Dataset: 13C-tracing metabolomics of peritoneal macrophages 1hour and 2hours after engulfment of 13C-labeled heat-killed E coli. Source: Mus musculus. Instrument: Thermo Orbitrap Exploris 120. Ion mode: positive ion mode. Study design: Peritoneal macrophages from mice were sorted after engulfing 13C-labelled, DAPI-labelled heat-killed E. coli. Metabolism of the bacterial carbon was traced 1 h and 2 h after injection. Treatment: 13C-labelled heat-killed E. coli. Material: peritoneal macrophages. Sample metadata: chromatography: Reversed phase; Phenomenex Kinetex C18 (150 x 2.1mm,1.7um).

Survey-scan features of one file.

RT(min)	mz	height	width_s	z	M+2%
2.24	812.611	1.4e5	31	-	-
2.24	114.074	9.3e4	6	-	-
2.24	100.063	6.6e4	3	-	-
2.24	823.641	6.3e4	18	-	-
2.24	702.214	5.6e4	3	-	-
2.24	587.367	4.3e5	2	2	-
2.24	796.586	2.8e5	29	-	-
2.24	611.857	2.0e5	2	2	-
2.24	238.217	1.4e5	2	-	-
2.24	467.102	6.5e4	7	-	-
2.24	445.120	6.4e4	6	-	-
2.25	589.844	2.7e5	2	2	-
2.25	110.522	1.6e5	3	-	-
2.25	112.520	1.2e5	4	-	-
2.25	780.590	1.1e5	28	-	-
2.25	354.285	8.1e4	6	-	-
2.25	779.578	7.3e4	15	-	-
2.25	593.442	5.6e5	4	2	-
2.25	565.353	5.0e5	2	2	-
2.25	567.831	3.1e5	2	2	-
2.25	296.258	6.6e4	4	-	-
2.25	543.340	5.3e5	2	2	-
2.25	595.920	3.4e5	4	2	-
2.25	545.818	3.1e5	2	2	-
2.25	402.735	1.1e5	11	-	-
2.25	548.296	7.8e4	1	-	-
2.25	389.229	5.2e4	2	-	-
2.26	722.555	4.3e5	5	1	-
2.26	521.327	4.1e5	2	2	-
2.26	523.805	3.7e5	2	2	-
2.26	251.128	2.5e5	2	-	-
2.26	407.183	2.1e5	2	-	-
2.26	430.259	1.2e5	1	-	-
2.26	272.222	9.7e4	1	-	-
2.26	598.398	7.8e4	2	2	-
2.26	526.282	7.0e4	2	-	-
2.26	118.528	6.3e4	2	-	-
2.26	79.029	6.3e4	12	-	-
2.26	205.017	5.6e4	21	-	-
2.26	99.014	5.1e4	5	-	-
2.26	700.573	4.7e5	6	1	10
2.26	499.314	2.7e5	2	2	-
2.26	311.164	9.0e4	2	-	-
2.26	620.380	8.0e4	5	-	-
2.26	395.363	7.3e4	2	-	-
2.26	369.351	5.3e4	6	-	-
2.26	127.123	5.1e4	2	-	-
2.27	501.792	2.2e5	2	2	-
2.27	398.340	2.0e5	27	-	-
2.27	197.154	1.5e5	1	-	-
2.27	110.522	1.4e5	1	-	-
2.27	625.335	1.4e5	6	-	-
2.27	479.779	1.1e5	2	-	-
2.27	462.298	8.4e4	2	-	-
2.27	459.356	7.7e4	1	-	-
2.27	319.224	6.6e4	8	-	-
2.27	454.389	1.6e5	2	1	-
2.27	209.154	1.5e5	2	-	-
2.27	936.569	1.0e5	1	1	-
2.27	235.166	6.4e4	2	-	-
2.27	387.272	5.8e4	1	-	-
2.27	406.840	5.6e4	10	-	-
2.27	271.227	5.4e4	1	-	-
2.27	477.301	5.4e4	1	-	-
2.28	892.543	1.3e5	2	-	-
2.28	72.081	1.2e5	2	-	-
2.28	442.259	1.1e5	2	-	-
2.28	414.228	1.0e5	2	-	-
2.28	419.183	7.7e4	1	-	-
2.28	126.066	6.1e4	3	-	-
2.28	427.267	5.6e4	3	-	-
2.28	115.964	5.1e4	7	-	-
2.28	848.516	1.6e5	2	1	-
2.28	343.246	1.4e5	2	-	-
2.28	200.201	7.9e4	2	-	-
2.28	321.264	7.6e4	1	-	-
2.28	382.316	7.0e4	3	-	-
2.28	781.594	5.5e4	31	-	-
2.28	184.002	5.3e4	6	-	-
2.29	571.429	7.1e5	4	2	-
2.29	342.337	1.8e5	6	-	-
2.29	243.136	1.6e5	2	-	-
2.29	299.219	1.3e5	2	-	-
2.29	338.290	1.2e5	2	-	-
2.29	277.237	7.5e4	1	-	-
2.29	294.264	5.9e4	1	-	-
2.29	97.514	5.9e4	4	-	-
2.29	573.907	4.8e5	3	2	-
2.29	267.172	3.6e5	2	1	-
2.29	804.490	1.1e5	2	1	-
2.29	289.154	7.7e4	1	-	-
2.29	576.886	7.1e4	2	-	-
2.29	430.389	9.7e5	3	1	-
2.29	760.464	1.2e5	2	1	-
2.29	521.343	1.1e5	3	-	-
2.29	716.438	9.3e4	2	-	-
2.29	241.177	8.9e4	2	-	-
2.29	368.352	8.2e4	5	-	-
2.29	132.035	8.1e4	24	-	-
2.29	219.195	7.9e4	1	-	-
2.29	626.339	6.4e4	4	-	-
2.29	818.454	5.8e4	1	-	-
2.29	562.916	5.4e4	2	-	-
2.30	235.169	3.5e5	2	1	-
2.30	288.199	2.5e5	2	-	-
2.30	836.617	1.5e5	27	-	-
2.30	823.409	1.2e5	1	1	-
2.30	570.356	1.1e5	4	-	-
2.30	86.060	6.2e4	3	-	-
2.30	343.340	4.9e4	3	-	-
2.30	530.324	3.3e5	2	1	-
2.30	72.081	1.3e5	5	-	-
2.30	249.185	9.2e4	1	-	-
2.30	204.138	8.6e4	1	-	-
2.30	542.322	6.7e4	4	-	-
2.30	672.411	6.2e4	1	-	-
2.30	403.735	5.8e4	5	-	-
2.30	114.092	5.6e4	51	-	-
2.30	552.306	5.1e4	3	-	-
2.31	576.385	8.5e4	4	-	-
2.31	120.026	7.0e4	3	-	-
2.31	300.290	6.2e4	4	-	-
2.31	482.325	6.0e4	4	-	-
2.31	136.087	2.5e5	2	-	-
2.31	149.082	2.4e5	8	-	-
2.31	537.210	2.1e5	2	-	-
2.31	70.065	1.0e5	10	-	-
2.31	152.082	7.7e4	7	-	-
2.31	135.079	7.4e4	2	-	-
2.31	740.644	6.6e4	21	-	-
2.31	121.064	5.7e4	5	-	-
2.31	798.593	5.0e4	2	-	-
2.32	101.071	6.8e5	3	-	-
2.32	153.114	5.9e5	8	-	-
2.32	140.082	4.9e5	3	-	-
2.32	122.071	3.5e5	5	-	-
2.32	151.098	3.2e5	8	-	-
2.32	155.129	3.2e5	8	-	-
2.32	123.079	2.7e5	3	-	-
2.32	162.104	2.2e5	1	-	-
2.32	152.118	2.1e5	8	-	-
2.32	179.129	1.9e5	8	-	-
2.32	180.124	1.5e5	10	-	-
2.32	178.109	1.5e5	2	-	-
2.32	112.520	1.4e5	3	-	-
2.32	127.087	8.4e4	10	-	-
2.32	170.092	6.3e4	7	-	-
2.32	183.124	6.1e4	12	-	-
2.32	554.873	5.3e4	3	-	-
2.32	549.416	7.4e5	3	2	-
2.32	298.274	2.4e5	4	1	-
2.32	360.363	1.4e5	4	1	-
2.33	756.553	9.6e5	25	1	-
2.33	551.894	4.8e5	3	2	-
2.33	365.136	3.1e5	2	1	-
2.33	209.154	1.3e5	2	-	-
2.33	83.506	1.1e5	17	-	-
2.33	754.575	7.2e4	8	-	-
2.33	609.340	6.9e4	1	-	-
2.33	727.571	4.8e4	4	-	-
2.33	708.512	3.4e5	22	1	-
2.33	454.293	3.1e5	3	1	-
2.33	83.394	2.5e5	17	-	-
2.33	282.279	1.7e5	4	-	-
2.33	554.372	1.1e5	2	-	-
2.33	289.237	1.0e5	2	-	-
2.33	563.432	6.7e4	2	-	-
2.33	322.272	6.4e4	4	-	-
2.33	706.497	6.2e4	13	-	-
2.33	739.640	5.1e4	14	-	-
2.33	729.563	5.0e4	8	-	-
2.33	168.113	4.9e4	3	-	-
2.34	306.264	1.1e6	2	1	-
2.34	421.233	8.9e5	2	1	-
2.34	444.309	2.7e5	2	-	-
2.34	311.219	2.1e5	2	-	-
2.34	320.256	1.7e5	4	1	-
2.34	334.295	1.2e5	2	-	-
2.34	660.490	9.7e4	1	-	-
2.34	145.122	6.7e4	2	-	-
2.34	724.495	5.0e4	7	-	-
2.34	221.154	1.4e5	2	-	-
2.34	476.275	4.8e4	3	-	-
2.34	163.098	5.5e5	5	-	-
2.34	167.129	4.3e5	8	-	-
2.34	165.113	3.0e5	8	-	-
2.34	169.145	2.8e5	8	-	-
2.34	150.103	1.8e5	8	-	-
2.34	616.463	1.5e5	2	1	-
2.34	196.156	1.4e5	11	-	-
2.34	210.171	9.4e4	19	-	-
2.34	233.151	7.1e4	8	-	-
2.34	171.160	7.0e4	14	-	-
2.34	403.735	6.9e4	11	-	-
2.34	353.801	6.8e4	32	-	-
2.34	176.106	6.7e4	3	-	-
2.34	219.135	5.6e4	3	-	-
2.34	180.150	5.3e4	2	-	-
2.34	156.113	5.1e4	6	-	-
2.35	122.071	3.7e5	5	-	-
2.35	99.092	2.9e5	5	-	-
2.35	572.437	2.1e5	2	1	-
2.35	98.072	1.7e5	5	-	-
2.35	125.107	1.5e5	5	-	-
2.35	96.068	9.0e4	9	-	-
2.35	114.074	8.7e4	9	-	-
2.35	361.235	7.1e4	2	-	-
2.35	169.108	7.0e4	16	-	-
2.35	100.063	5.8e4	4	-	-
2.35	729.252	1.4e5	1	1	-
2.36	527.403	6.3e5	3	2	-
2.36	123.079	3.3e5	2	-	-
2.36	95.061	1.8e5	2	-	-
2.36	533.366	1.2e5	1	-	-
2.36	529.415	1.2e5	2	-	-
2.36	127.123	4.8e4	4	-	-
2.36	128.118	9.8e5	5	1	-
2.36	97.076	8.8e5	5	-	-
2.36	110.071	8.2e5	5	-	-
2.36	111.092	7.0e5	5	-	-
2.36	484.385	5.3e5	2	1	-
2.36	529.881	4.6e5	3	2	-
2.36	101.035	4.3e5	5	-	-
2.36	138.103	2.8e5	5	-	-
2.36	140.118	2.1e5	5	-	-
2.36	114.103	1.9e5	5	-	-
2.36	683.424	1.0e5	2	2	-
2.36	142.134	1.0e5	6	-	-
2.36	139.098	9.2e4	5	-	-
2.36	532.358	9.1e4	2	2	-
2.36	705.437	8.7e4	1	-	-
2.36	685.902	7.8e4	1	2	-
2.36	117.066	6.9e4	4	-	-
2.36	156.077	5.8e4	4	-	-
2.36	89.008	5.1e4	3	-	-
2.36	108.056	5.1e4	4	-	-
2.36	158.092	5.0e4	3	-	-
2.36	115.123	5.0e4	3	-	-
2.37	126.103	9.7e5	5	1	-
2.37	112.087	6.1e5	5	-	-
2.37	279.159	4.9e5	2	1	-
2.37	113.107	2.6e5	5	-	-
2.37	154.134	1.8e5	8	-	-
2.37	489.340	1.7e5	2	-	-
2.37	710.519	6.3e4	17	-	-
2.37	206.167	4.8e4	2	-	-
2.37	440.358	6.0e5	2	1	-
2.37	445.314	3.5e5	2	1	-
2.37	149.023	2.0e5	2	-	-
2.37	661.411	1.5e5	2	2	-
2.37	663.889	1.0e5	1	2	-
2.37	130.098	5.4e4	4	-	-
2.38	396.332	6.2e5	2	1	-
2.38	401.287	5.9e5	2	1	-
2.38	639.398	1.8e5	2	2	-
2.38	424.363	9.8e4	1	-	-
2.38	379.305	5.1e4	1	-	-
2.38	357.261	7.9e5	2	1	-
2.38	352.306	5.3e5	2	1	-
2.38	335.279	2.8e5	2	-	-
2.38	380.337	1.6e5	2	-	-
2.38	641.876	1.4e5	1	2	-
2.38	220.156	8.0e4	6	-	-
2.38	183.160	7.2e4	8	-	-
2.38	195.160	6.9e4	19	-	-
2.38	742.651	6.7e4	20	-	-
2.38	156.150	5.9e4	22	-	-
2.38	313.235	9.0e5	2	1	-
2.38	772.526	8.1e5	20	1	-
2.38	308.280	4.6e5	2	1	-
2.38	291.253	4.0e5	2	1	-
2.38	179.093	2.6e5	1	-	-
2.38	617.385	2.5e5	2	2	-
2.38	336.311	2.5e5	2	1	-
2.38	161.082	2.4e5	3	-	-
2.38	181.145	2.2e5	3	-	-
2.38	619.863	1.4e5	2	2	-
2.38	112.520	1.3e5	4	-	-
2.38	510.345	1.2e5	2	2	-
2.38	160.074	9.6e4	9	-	-
2.38	795.511	8.8e4	16	-	-
2.38	269.209	8.4e4	2	-	-
2.38	339.208	8.0e4	1	-	-
2.38	181.108	7.8e4	22	-	-
2.38	235.166	6.9e4	5	-	-
2.38	182.140	6.3e4	9	-	-
2.38	219.135	6.0e4	2	-	-
2.38	738.544	5.6e4	17	-	-
2.38	249.182	4.9e4	3	-	-
2.39	595.372	2.4e5	2	2	-
2.39	84.064	7.5e4	5	-	-
2.39	505.390	5.8e5	2	2	-
2.39	507.867	3.9e5	4	2	-
2.39	597.849	1.5e5	2	2	-
2.40	284.331	3.0e5	10	1	-
2.40	573.359	2.1e5	2	2	-
2.40	575.836	1.6e5	2	2	-
2.40	480.309	1.5e5	4	-	-
2.40	553.823	1.4e5	2	2	-
2.40	551.345	1.2e5	2	2	-
2.41	110.522	1.5e5	2	-	-
2.41	283.263	6.5e4	4	-	-
2.42	88.112	7.4e5	13	-	-
2.42	214.180	1.0e5	2	-	-
2.42	564.296	8.8e4	1	-	-
2.42	559.518	6.8e4	11	-	-
2.43	816.589	2.8e5	31	-	-
2.43	483.377	2.5e5	3	2	-
2.43	779.540	1.0e5	19	-	-
2.43	722.507	8.7e4	2	1	-
2.43	569.251	6.9e4	2	-	-
2.43	592.327	6.5e4	2	-	-
2.43	400.379	5.6e4	5	-	-
2.43	705.590	1.5e5	4	-	-
2.43	87.092	9.4e5	1	-	-
2.43	97.076	9.0e5	1	-	-
2.43	126.103	8.9e5	1	-	-
2.43	140.082	4.6e5	1	-	-
2.43	99.092	3.0e5	1	-	-
2.43	485.854	2.9e5	3	2	-
2.43	136.087	2.4e5	1	-	-
2.43	98.072	1.5e5	5	-	-
2.43	131.082	1.3e5	1	-	-
2.43	488.332	6.9e4	3	2	-
2.43	717.456	5.5e4	2	-	-
2.43	948.720	5.4e4	2	-	-
2.44	111.092	7.0e5	4	1	-
2.44	129.066	1.7e5	1	-	-
2.44	86.080	1.4e5	2	-	-
2.44	817.592	1.4e5	28	-	-
2.44	355.246	1.3e5	2	-	-
2.44	678.479	1.2e5	2	1	-
2.44	791.578	1.1e5	26	-	-
2.44	84.064	9.6e4	5	-	-
2.44	460.280	2.4e5	4	-	-
2.44	634.453	1.4e5	2	1	-
2.44	174.128	1.2e5	98	-	-
2.44	302.215	9.8e4	2	-	-
2.44	546.356	5.2e4	6	-	-
2.44	426.218	4.9e4	20	-	-
2.45	590.427	1.6e5	2	1	-
2.45	385.379	6.9e4	11	-	-
2.45	778.537	2.1e5	18	-	-
2.45	551.356	8.4e4	2	-	-
2.45	854.567	5.4e4	11	-	-
2.45	595.383	5.0e4	2	-	-
2.46	546.400	1.7e5	2	1	-
2.46	518.322	1.7e5	5	1	-
2.46	125.107	1.6e5	6	-	-
2.46	743.576	5.9e4	35	-	-
2.46	461.283	5.8e4	4	-	-
2.46	482.262	4.8e4	4	-	-
2.46	496.340	4.7e5	5	1	-
2.46	790.574	2.2e5	28	-	-
2.46	733.558	1.3e5	33	-	-
2.46	904.694	7.1e4	2	-	-
2.47	502.374	1.6e5	2	1	-
2.47	507.329	1.2e5	2	-	-
2.47	463.841	9.9e4	3	2	-
2.47	172.133	9.9e4	1	-	-
2.47	794.508	1.8e5	19	-	-
2.47	463.303	1.3e5	2	-	-
2.47	458.348	1.3e5	2	-	-
2.47	419.277	1.2e5	2	-	-
2.47	233.151	5.7e4	4	-	-
2.47	168.149	5.4e4	4	-	-
2.47	530.348	3.7e5	2	1	-
2.47	507.272	3.7e5	2	1	-
2.47	169.145	2.0e5	5	-	-
2.47	502.317	2.0e5	2	1	-
2.47	114.103	1.8e5	4	-	-
2.47	177.113	1.7e5	5	-	-
2.47	485.290	1.1e5	2	-	-
2.47	414.321	9.7e4	2	-	-
2.47	221.151	6.0e4	6	-	-
2.47	573.408	5.8e4	1	-	-
2.48	140.118	1.8e5	4	-	-
2.48	190.135	1.3e5	2	-	-
2.48	375.251	7.7e4	2	-	-
2.48	135.079	5.7e4	2	-	-
2.48	668.469	6.6e4	2	-	-
2.48	406.840	5.4e4	10	-	-
2.49	648.933	5.0e4	4	2	-
2.49	531.860	5.0e4	1	-	-
2.49	529.382	9.4e4	2	-	-
2.49	646.456	7.8e4	4	2	-
2.49	371.277	7.0e4	2	-	-
2.50	464.314	5.5e5	4	1	-
2.50	327.251	2.2e5	2	-	-
2.50	463.131	1.3e5	2	-	-
2.50	485.113	1.3e5	2	-	-
2.50	507.369	1.2e5	2	-	-
2.50	228.232	1.2e5	2	-	-
2.50	110.522	1.1e5	4	-	-
2.50	337.144	8.7e4	2	-	-
2.50	305.269	7.8e4	2	-	-
2.50	322.295	7.1e4	2	-	-
2.50	383.101	6.2e4	4	-	-
2.50	350.326	5.8e4	2	-	-
2.50	509.847	7.4e4	2	-	-
